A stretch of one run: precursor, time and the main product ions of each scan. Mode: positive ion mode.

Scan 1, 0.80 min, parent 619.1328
# Dominant (20-100%)
158.9952
# Intermediate (5-20%)
60.9988 / 75.0106 / 97.0144 / 159.9975
# Minor (0-5%)
152.9538 / 204.9762 / 205.8449 / 215.9625 / 233.9359 / 260.9839

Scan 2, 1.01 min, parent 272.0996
# Dominant (20-100%)
53.0320 / 67.0242 / 70.0539 / 77.0329 / 78.0312 / 92.0447 / 105.0424 / 115.0399 / 127.0370 / 130.0450 / 154.0446 / 162.0303
# Intermediate (5-20%)
52.9337 / 54.0260 / 56.9336 / 65.0150 / 65.0296 / 66.0757 / 68.9551 / 72.9311 / 92.0163 / 112.0148 / 116.0391 / 118.0370 / 140.0299 / 141.0508 / 147.0465 / 152.0403 / 158.0367 / 179.0562 / 181.0520 / 182.0620 / 183.0708
# Minor (0-5%)
91.0417

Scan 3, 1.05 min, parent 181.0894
# Dominant (20-100%)
51.0162 / 70.0570 / 74.0045 / 75.0134 / 77.0289 / 88.0182 / 125.0213 / 126.0309
# Intermediate (5-20%)
52.0220 / 54.0307 / 55.0448 / 63.0121 / 65.0314 / 66.0019 / 66.0253 / 68.0418 / 76.0162 / 76.0251 / 78.0198 / 78.0353 / 84.0308 / 87.0099 / 89.0283 / 101.0111 / 101.0276 / 102.0205 / 110.9998 / 113.0248 / 122.9824 / 127.0409 / 128.0318 / 128.0480 / 152.0331 / 153.0392 / 178.0217 / 179.0334

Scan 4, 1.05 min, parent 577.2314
# Dominant (20-100%)
96.0440 / 139.0660
# Intermediate (5-20%)
107.0330 / 109.0378 / 109.0669 / 122.0415 / 135.0259 / 140.0663 / 165.0371 / 196.0745 / 258.9919 / 267.0960
# Minor (0-5%)
68.0381 / 81.0220 / 94.0135 / 95.0239 / 99.0534 / 125.0521 / 137.0554 / 141.0670 / 182.0571 / 184.9224 / 190.9761 / 197.0835 / 203.0069 / 203.1492 / 204.0006 / 212.0696

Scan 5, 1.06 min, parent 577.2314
# Dominant (20-100%)
96.0423 / 139.0671
# Intermediate (5-20%)
68.0391 / 87.0360 / 122.0468 / 125.0264 / 140.0677 / 167.0656 / 171.0368 / 196.0711 / 257.9983 / 267.0966 / 376.1107
# Minor (0-5%)
94.0120 / 140.0485 / 165.0404 / 179.0046 / 197.0825 / 221.0886 / 223.0787 / 241.0439 / 332.0301 / 376.1320

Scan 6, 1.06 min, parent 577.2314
# Dominant (20-100%)
68.0389 / 96.0424 / 139.0669
# Intermediate (5-20%)
86.0487 / 98.0486 / 122.0403 / 124.0195 / 137.0511 / 140.0463 / 140.0664 / 145.0692 / 168.9859 / 196.0727 / 197.0743 / 222.1031 / 235.9850 / 237.0912 / 267.0960 / 288.0358 / 296.9955 / 300.0426 / 318.9870 / 333.0596
# Minor (0-5%)
96.0715 / 111.9857 / 115.0766 / 125.0352 / 135.0304 / 138.0604 / 158.9721 / 187.0614 / 221.0564 / 221.1057 / 317.1122 / 328.9373 / 373.0405

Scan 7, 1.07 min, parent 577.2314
# Dominant (20-100%)
68.0379 / 96.0420 / 139.0680
# Intermediate (5-20%)
96.0674 / 97.0470 / 121.0148 / 122.0404 / 123.0357 / 125.0259 / 131.0480 / 135.0270 / 137.0567 / 138.0596 / 147.0759 / 160.0464 / 166.0634 / 190.9785 / 195.0508 / 196.0713 / 214.0301 / 221.0648 / 267.1010 / 297.0054 / 447.1063
# Minor (0-5%)
87.0457 / 140.0499 / 140.0612 / 152.9537 / 186.0486 / 197.0732 / 203.9666 / 221.9703 / 260.9521 / 273.9772 / 333.0409 / 334.0553

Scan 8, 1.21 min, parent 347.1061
# Dominant (20-100%)
77.0298 / 79.0472 / 103.0400 / 128.0306 / 130.0486 / 154.0417
# Intermediate (5-20%)
51.9324 / 53.0320 / 54.0289 / 65.9578 / 67.9723 / 82.0582 / 83.0382 / 95.0449 / 102.0331 / 115.0384 / 115.0556 / 117.0432 / 118.0142 / 119.0213 / 120.0359 / 132.0628 / 132.9779 / 136.0463 / 143.0532 / 146.0418 / 179.0434 / 182.0571 / 186.0679 / 204.0657 / 205.0413 / 221.0601 / 222.0487 / 231.0582
# Minor (0-5%)
110.0830 / 116.0318

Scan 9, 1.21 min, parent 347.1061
# Dominant (20-100%)
53.0325 / 54.0258 / 70.0213 / 77.0281 / 78.0248 / 103.0413 / 115.0393 / 123.0632 / 130.0487 / 172.0344 / 182.0585
# Intermediate (5-20%)
55.0450 / 67.0461 / 67.9722 / 70.0574 / 80.0433 / 94.0289 / 110.0479 / 116.0431 / 117.0437 / 127.0368 / 129.0405 / 133.0491 / 155.0424 / 158.0323 / 168.0453 / 183.0662 / 191.0527 / 197.0407 / 207.0637 / 230.0600 / 244.0736 / 288.0844
# Minor (0-5%)
66.0275 / 81.0336 / 167.0456

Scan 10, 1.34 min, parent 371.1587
# Dominant (20-100%)
55.0062 / 55.0464 / 67.0417 / 79.0392 / 87.0066 / 91.0368 / 95.0317 / 103.0325 / 106.0470 / 115.0319 / 120.0269 / 123.0422 / 127.0288 / 128.0263 / 128.0400 / 130.0454 / 135.0343 / 140.0249 / 141.0427 / 142.0529 / 149.0406 / 154.0444 / 156.9966 / 158.0399 / 165.0389 / 168.0244 / 170.0483 / 180.0136 / 180.0501 / 182.0361 / 194.0427 / 198.0717 / 202.0505 / 253.0253 / 283.0576 / 309.0487

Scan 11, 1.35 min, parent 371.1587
# Dominant (20-100%)
55.0495 / 58.0608 / 65.0309 / 66.0366 / 69.0608 / 77.0301 / 79.0441 / 81.0239 / 81.0583 / 91.0457 / 94.0299 / 95.0732 / 105.0581 / 116.0362 / 117.0212 / 117.0439 / 127.0393 / 129.0517 / 140.0306 / 152.9540 / 153.0537 / 158.0498 / 162.0302 / 168.0448 / 170.0737 / 173.0392 / 179.0289 / 182.0609 / 192.0465 / 210.0719 / 216.0466 / 236.0410 / 236.0712 / 258.0436 / 295.0437 / 296.0952

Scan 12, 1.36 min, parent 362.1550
# Dominant (20-100%)
71.0484 / 77.0253 / 78.9865 / 91.0393 / 105.0508 / 136.0508 / 144.0558 / 146.0716 / 162.0391 / 218.0620 / 244.0434
# Intermediate (5-20%)
56.0403 / 67.0464 / 69.0226 / 80.0378 / 81.0590 / 104.0387 / 106.0471 / 110.9873 / 115.0320 / 117.0498 / 118.0205 / 118.0625 / 119.0181 / 119.0559 / 137.0457 / 147.0536 / 154.0353 / 158.0608 / 167.0348 / 170.0422 / 178.0514 / 194.0439 / 196.0768 / 245.0599 / 258.0436

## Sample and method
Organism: Antarctic bacteria
Mass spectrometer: Agilent QTOF
Study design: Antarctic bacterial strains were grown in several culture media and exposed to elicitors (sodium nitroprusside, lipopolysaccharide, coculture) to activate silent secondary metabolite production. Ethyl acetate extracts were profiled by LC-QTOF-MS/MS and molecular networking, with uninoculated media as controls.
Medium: M2
Treatment: sodium nitroprusside (SNP)
Study: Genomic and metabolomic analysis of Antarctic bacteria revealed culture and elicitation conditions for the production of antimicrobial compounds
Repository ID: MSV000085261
